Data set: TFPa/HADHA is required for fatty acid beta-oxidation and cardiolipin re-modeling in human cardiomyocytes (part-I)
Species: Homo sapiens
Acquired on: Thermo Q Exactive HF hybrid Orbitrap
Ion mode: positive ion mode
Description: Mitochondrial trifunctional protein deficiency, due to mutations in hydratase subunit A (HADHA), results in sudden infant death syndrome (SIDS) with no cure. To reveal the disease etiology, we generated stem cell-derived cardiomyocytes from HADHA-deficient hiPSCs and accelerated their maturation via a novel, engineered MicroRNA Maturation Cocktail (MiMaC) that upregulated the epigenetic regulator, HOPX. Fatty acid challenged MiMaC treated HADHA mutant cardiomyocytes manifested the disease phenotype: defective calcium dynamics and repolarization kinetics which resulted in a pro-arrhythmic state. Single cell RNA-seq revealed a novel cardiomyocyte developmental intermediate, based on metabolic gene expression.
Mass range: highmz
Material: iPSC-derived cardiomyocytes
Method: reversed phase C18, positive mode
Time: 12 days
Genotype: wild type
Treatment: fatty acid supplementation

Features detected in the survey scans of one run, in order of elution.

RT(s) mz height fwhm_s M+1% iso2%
393 1949.572 7.1e4 2 - -
393 1974.086 7.0e4 4 101 -
393 1569.783 6.9e4 3 141 -
393 1260.988 6.7e4 4 - -
393 1947.063 6.4e4 3 129 99
393 1238.991 6.1e4 2 146 -
393 1669.254 5.9e4 4 - -
393 1679.823 5.9e4 3 - -
393 1205.496 5.9e4 3 - -
393 1977.115 5.6e4 3 - -
393 1955.535 5.6e4 2 111 -
393 1700.273 5.3e4 4 - -
393 1561.707 5.3e4 4 134 -
393 1677.314 5.0e4 2 221 -
393 1660.775 5.0e4 4 88 -
393 1941.505 4.5e4 5 - -
393 1711.263 4.5e4 5 - -
394 1609.242 2.2e5 4 - -
394 1615.787 2.2e5 4 46 -
394 1217.999 1.9e5 4 130 -
394 1234.465 1.5e5 5 108 -
394 1597.722 8.8e4 6 205 -
394 1255.971 7.5e4 4 83 -
394 1622.837 3.0e5 3 93 -
394 1581.283 1.7e5 3 145 -
394 1626.766 1.3e5 3 - -
394 1614.782 9.8e4 4 - -
395 1652.304 3.0e5 4 - -
395 1257.977 2.3e5 4 161 -
395 1639.288 2.2e5 2 - -
395 1611.850 1.5e5 2 78 -
395 1664.828 1.4e5 4 - -
395 1782.381 1.3e5 5 66 -
395 1631.328 1.1e5 2 - -
395 1609.807 1.1e5 4 62 -
395 1709.303 9.7e4 5 70 -
395 1221.458 9.1e4 3 98 -
395 1986.103 7.2e4 3 - -
395 1633.771 7.0e4 5 - -
395 1694.294 6.6e4 4 101 -
395 1694.800 6.2e4 2 107 -
395 1299.962 4.8e4 3 - -
395 1598.828 4.3e4 2 261 -
395 1263.989 4.3e4 4 - -
395 1215.989 3.6e5 4 156 -
395 1244.967 1.5e5 3 159 -
395 1232.451 9.8e4 4 130 -
395 1610.317 9.2e4 3 - -
395 1668.772 8.4e4 3 - -
395 1578.313 7.9e4 2 - -
395 1660.279 7.4e4 5 94 -
395 1580.264 7.4e4 4 - -
395 1666.816 7.1e4 4 - -
395 1229.424 7.0e4 6 - -
395 1637.219 6.9e4 2 95 -
395 1684.298 6.3e4 4 - -
395 1698.255 5.8e4 2 - -
395 1227.913 5.4e4 3 146 -
395 1655.750 5.4e4 3 - -
395 1222.959 5.3e4 3 - -
395 1213.961 3.8e4 2 - -
395 1480.207 1.6e5 3 106 61
395 1680.288 1.3e5 4 133 -
395 1668.278 9.4e4 3 83 -
395 1621.744 9.2e4 3 - -
395 1631.782 8.8e4 1 - -
395 1202.981 8.5e4 2 144 -
395 1654.279 8.2e4 2 - -
395 1682.786 7.2e4 1 160 -
395 1676.237 6.7e4 5 - -
395 1629.217 6.6e4 2 137 105
395 1255.468 6.4e4 3 96 -
395 1224.449 6.0e4 3 81 -
395 1579.292 5.9e4 2 - -
395 1240.420 5.8e4 1 - -
395 1712.254 5.8e4 1 - -
395 1205.999 4.7e4 1 - -
395 1261.422 4.7e4 2 145 -
396 1454.191 1.9e5 2 87 48
396 1300.468 7.6e4 6 144 -
396 1286.956 6.6e4 2 154 -
396 1273.948 6.2e4 1 137 -
396 1748.195 5.4e4 1 99 -
396 1727.209 4.5e4 2 - -
396 1678.214 3.8e4 1 - -
396 1303.423 4.1e4 1 122 -
396 1283.411 3.9e4 1 - -
396 1228.919 4.6e4 7 - -
405 1236.039 6.4e4 2 92 -
406 1246.113 4.7e4 3 90 35
408 1312.069 3.0e5 3 91 41
408 1387.884 7.1e4 5 84 37
408 1366.904 3.9e4 4 48 -
409 1419.827 1.7e5 4 73 -
409 1342.896 9.9e4 4 - -
409 1238.049 2.4e5 2 94 39
409 1365.891 6.8e4 6 - -
410 1261.106 2.5e5 3 64 -
410 1288.063 1.9e5 3 88 42
410 1211.086 1.3e5 3 57 21
410 1477.786 5.1e4 4 82 95
410 1287.121 4.7e4 2 - -
410 1263.117 1.1e5 3 - -
410 1321.878 3.8e4 4 - -
410 1616.335 5.1e4 3 121 62
410 1578.188 4.0e4 3 102 46
411 1556.205 3.8e4 3 100 -
411 1265.069 2.1e5 3 - -
411 1426.241 5.4e4 3 59 25
412 1237.104 4.0e5 3 76 34
412 1210.142 9.9e4 3 78 32
412 1564.209 9.5e4 3 97 49
412 1266.073 9.5e4 3 32 8
412 1586.192 8.2e4 3 101 48
412 1608.171 7.4e4 3 105 51
412 1630.151 6.6e4 3 98 54
412 1400.227 4.5e4 3 100 50
412 1236.159 4.1e4 3 - -
415 1289.134 9.8e4 4 91 39
415 1315.215 1.1e5 4 - -
415 1314.208 1.3e5 4 - -
416 1316.222 4.8e4 1 - -
417 1288.191 5.3e4 3 - -
422 1218.748 3.8e4 4 50 25
423 1216.748 6.7e4 4 65 -
425 1220.348 1.6e5 3 117 -
425 1262.135 9.4e4 3 96 43
433 1306.007 3.9e4 3 - -
433 1346.986 3.8e4 3 46 -
433 1305.504 7.0e4 3 - -
433 1287.524 3.9e4 3 119 -
433 1318.007 3.7e4 3 33 -
434 1652.386 2.1e5 2 112 60
434 1245.036 1.2e5 3 146 -
434 1274.015 1.0e5 3 150 -
434 1302.995 6.8e4 3 155 -
434 1630.406 6.2e4 2 113 54
434 1316.503 4.8e4 3 122 -
434 1331.974 4.5e4 3 138 -
434 1317.507 5.6e4 3 - -
434 1361.954 5.3e4 3 99 -
434 1510.259 4.9e4 2 97 50
443 1216.070 1.2e5 3 83 32
444 1243.089 7.2e4 3 43 -
445 1242.086 8.3e4 3 - -
445 1268.098 7.5e4 3 87 40
447 1293.166 2.4e5 2 94 43
448 1267.150 4.4e4 2 86 39
449 1482.306 6.2e4 3 90 50
449 1296.248 8.2e4 3 80 40
450 1270.237 4.0e4 3 91 46
451 1266.205 2.4e5 3 89 41
451 1302.245 6.4e4 3 92 46
451 1294.364 1.2e5 3 123 -
452 1276.228 7.7e4 3 90 44
476 1371.387 8.0e4 4 72 39
476 1368.388 7.1e4 4 - -
477 1369.389 8.9e4 4 112 -
482 1236.365 4.1e4 4 - -
488 1322.269 4.1e5 4 94 -
489 1324.276 1.9e5 4 32 -
499 1442.407 4.8e4 3 140 -
526 1441.914 1.0e5 3 88 57
526 1463.899 9.7e4 6 83 -
527 1543.957 6.7e4 5 62 -
527 1715.805 6.5e4 5 - -
527 1420.936 2.3e5 7 - -
527 1771.761 4.4e4 3 65 85
527 1566.936 4.1e4 2 - -
527 1422.946 3.9e4 6 - -
527 1681.865 3.7e4 4 145 -
528 1624.902 5.3e4 4 114 78
528 1519.955 3.6e5 5 - -
528 1541.938 2.8e5 5 - -
528 1414.977 2.7e5 8 86 -
528 1384.397 5.2e4 4 - -
528 1731.774 4.0e4 3 - -
528 1487.408 3.8e4 4 - -
528 1530.944 4.0e4 3 - -
529 1493.436 3.2e5 5 - -
529 1547.868 3.0e5 4 - -
529 1419.932 2.7e5 7 - -
529 1549.873 2.7e5 4 - -
529 1597.886 2.3e5 4 97 78
529 1514.918 1.8e5 5 159 -
529 1478.916 1.4e5 3 146 -
529 1529.436 1.4e5 6 94 -
529 1520.964 1.3e5 3 - -
529 1606.829 1.3e5 4 - -
529 1542.942 1.2e5 5 - -
529 1421.939 1.2e5 8 - -
529 1608.821 1.0e5 4 - -
529 1656.846 9.7e4 5 114 -
529 1484.899 9.6e4 4 - -
529 1587.881 9.3e4 5 - -
529 1540.431 9.3e4 4 74 -
529 1549.372 8.7e4 3 - -
529 1534.921 8.5e4 5 - -
529 1615.866 7.5e4 4 - -
529 1664.788 6.2e4 4 - -
